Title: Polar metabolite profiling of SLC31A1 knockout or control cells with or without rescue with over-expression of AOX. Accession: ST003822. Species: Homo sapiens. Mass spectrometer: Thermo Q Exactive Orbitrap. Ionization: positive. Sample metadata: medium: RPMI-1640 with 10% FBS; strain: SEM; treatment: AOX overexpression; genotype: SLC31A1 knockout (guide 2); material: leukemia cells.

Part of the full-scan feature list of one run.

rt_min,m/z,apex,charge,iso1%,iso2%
4.05,341.097,4.9e4,-,-,-
4.05,144.175,4.1e4,-,-,-
4.05,447.346,2.4e4,-,-,-
4.05,322.294,2.3e4,-,-,-
4.10,114.066,2.9e5,-,-,-
4.10,210.043,3.1e4,-,-,-
4.12,344.226,2.8e4,-,-,-
4.15,89.996,3.4e5,-,-,-
4.15,89.995,1.0e5,-,-,-
4.15,413.959,3.6e4,-,-,-
4.15,234.149,3.1e4,-,-,-
4.17,129.066,2.4e4,-,-,-
4.17,181.122,2.2e4,-,-,-
4.19,286.091,1.5e5,1,20,-
4.19,262.201,4.2e4,-,-,-
4.19,210.134,2.7e4,-,-,-
4.19,90.547,2.6e4,-,-,-
4.19,185.165,2.6e4,-,-,-
4.19,238.082,2.5e4,-,-,-
4.19,73.065,2.4e4,-,-,-
4.19,783.565,2.3e4,-,-,-
4.22,246.097,4.8e4,-,-,-
4.22,347.107,3.3e4,-,-,-
4.22,256.082,3.3e4,-,-,-
4.22,836.605,2.6e4,-,-,-
4.24,128.034,4.5e4,-,-,-
4.24,785.581,3.1e4,-,-,-
4.24,311.178,2.7e4,-,-,-
4.27,306.081,4.2e4,-,-,-
4.27,904.584,4.2e4,1,51,-
4.27,576.003,3.6e4,-,-,-
4.27,315.051,3.2e4,-,-,-
4.27,814.682,2.3e4,-,-,-
4.29,218.139,7.5e4,-,-,-
4.32,132.065,2.6e5,-,-,-
4.32,763.591,2.8e4,-,-,-
4.32,834.595,2.6e4,-,-,-
4.32,768.581,2.3e4,-,-,-
4.34,115.087,3.6e4,-,-,-
4.34,809.582,3.4e4,-,-,-
4.34,120.068,2.8e4,-,-,-
4.39,120.056,2.6e4,-,-,-
4.42,194.085,2.8e4,-,-,-
4.42,121.069,2.4e4,-,-,-
4.44,241.155,1.0e5,-,-,-
4.44,414.050,6.5e4,-,-,-
4.44,536.166,3.2e4,-,-,-
4.47,239.128,2.8e4,-,-,-
4.47,377.165,2.7e4,-,-,-
4.47,159.157,2.6e4,-,-,-
4.47,348.063,2.6e4,-,-,-
4.47,339.026,2.5e4,-,-,-
4.47,90.330,2.4e4,-,-,-
4.52,338.034,4.5e4,-,-,-
4.52,282.117,3.1e4,-,-,-
4.52,116.071,2.6e4,-,-,-
4.54,414.034,1.8e5,1,25,-
4.54,149.064,6.6e4,-,-,-
4.54,142.123,2.3e4,-,-,-
4.57,187.180,1.4e5,-,-,-
4.57,146.118,2.8e4,-,-,-
4.59,222.097,1.5e5,-,-,-
4.59,417.996,8.1e4,-,-,-
4.59,811.053,3.3e4,-,-,-
4.59,186.112,2.5e4,-,-,-
4.59,400.253,2.3e4,-,-,-
4.59,221.113,2.3e4,-,-,-
4.62,413.959,5.9e4,-,-,-
4.62,205.071,3.7e4,-,-,-
4.62,413.918,2.6e4,-,-,-
4.62,211.060,2.5e4,-,-,-
4.62,301.102,2.4e4,-,-,-
4.62,233.113,2.3e4,-,-,-
4.64,230.175,2.9e4,-,-,-
4.64,232.101,2.4e4,-,-,-
4.64,85.028,2.4e4,-,-,-
4.64,140.071,2.3e4,-,-,-
4.64,202.144,2.3e4,-,-,-
4.67,201.087,3.3e5,1,10,-
4.67,482.404,2.3e4,-,-,-
4.67,294.116,2.2e4,-,-,-
4.69,544.033,1.6e5,-,-,-
4.69,187.108,5.6e4,-,-,-
4.69,251.047,4.3e4,-,-,-
4.69,238.082,2.8e4,-,-,-
4.69,940.001,2.7e4,-,-,-
4.69,809.872,2.5e4,-,-,-
4.69,166.093,2.4e4,-,-,-
4.69,207.159,2.3e4,-,-,-
4.71,229.155,3.5e4,-,-,-
4.71,176.105,3.5e4,-,-,-
4.74,414.042,8.6e4,-,-,-
4.74,809.893,6.7e4,-,-,-
4.74,414.978,5.3e4,-,-,-
4.74,207.113,4.3e4,-,-,-
4.74,178.118,4.2e4,-,-,-
4.74,169.085,3.7e4,-,-,-
4.74,128.107,3.4e4,-,-,-
4.74,166.079,2.9e4,-,-,-
4.74,572.083,2.6e4,-,-,-
